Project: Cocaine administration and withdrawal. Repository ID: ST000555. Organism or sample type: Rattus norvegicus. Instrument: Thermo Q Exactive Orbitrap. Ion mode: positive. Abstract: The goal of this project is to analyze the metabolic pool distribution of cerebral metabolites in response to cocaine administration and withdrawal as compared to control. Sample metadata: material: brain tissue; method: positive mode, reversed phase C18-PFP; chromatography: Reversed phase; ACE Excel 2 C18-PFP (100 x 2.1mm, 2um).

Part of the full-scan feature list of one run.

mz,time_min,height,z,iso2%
746.8,2.08,4.0e4,-,-
238.2,2.09,6.4e4,-,-
555.2,2.09,5.0e4,-,-
237.2,2.09,4.2e4,-,-
645.6,2.09,4.2e4,1,-
484.4,2.09,3.0e4,-,-
368.1,2.10,8.7e4,-,-
509.8,2.10,5.3e4,-,-
95.1,2.10,4.4e4,-,-
417.0,2.10,3.1e4,-,-
510.7,2.10,4.1e4,-,-
513.8,2.10,3.2e4,-,-
163.1,2.11,6.7e4,-,-
374.7,2.12,7.3e4,-,-
295.1,2.12,6.2e4,1,-
519.9,2.12,3.6e4,-,-
357.2,2.12,5.6e4,-,-
280.0,2.12,3.4e4,1,-
380.3,2.12,2.8e4,-,-
204.2,2.13,3.2e4,-,-
393.2,2.13,3.1e4,1,-
259.0,2.14,4.3e4,-,-
445.2,2.14,2.8e4,-,-
360.1,2.14,3.0e4,-,-
80.3,2.14,2.9e4,-,-
253.2,2.15,1.1e5,1,20
95.1,2.15,3.6e4,-,-
288.1,2.15,3.6e4,-,-
218.1,2.15,3.0e4,-,-
467.4,2.16,2.9e4,-,-
436.1,2.17,4.9e4,-,-
193.2,2.17,4.7e4,-,-
270.0,2.17,3.3e4,-,-
377.6,2.17,3.3e4,1,-
83.0,2.17,3.0e4,-,-
340.9,2.17,2.7e4,-,-
271.0,2.17,2.7e4,-,-
300.4,2.18,6.0e4,-,-
192.2,2.18,5.7e4,-,-
301.3,2.18,5.5e4,-,-
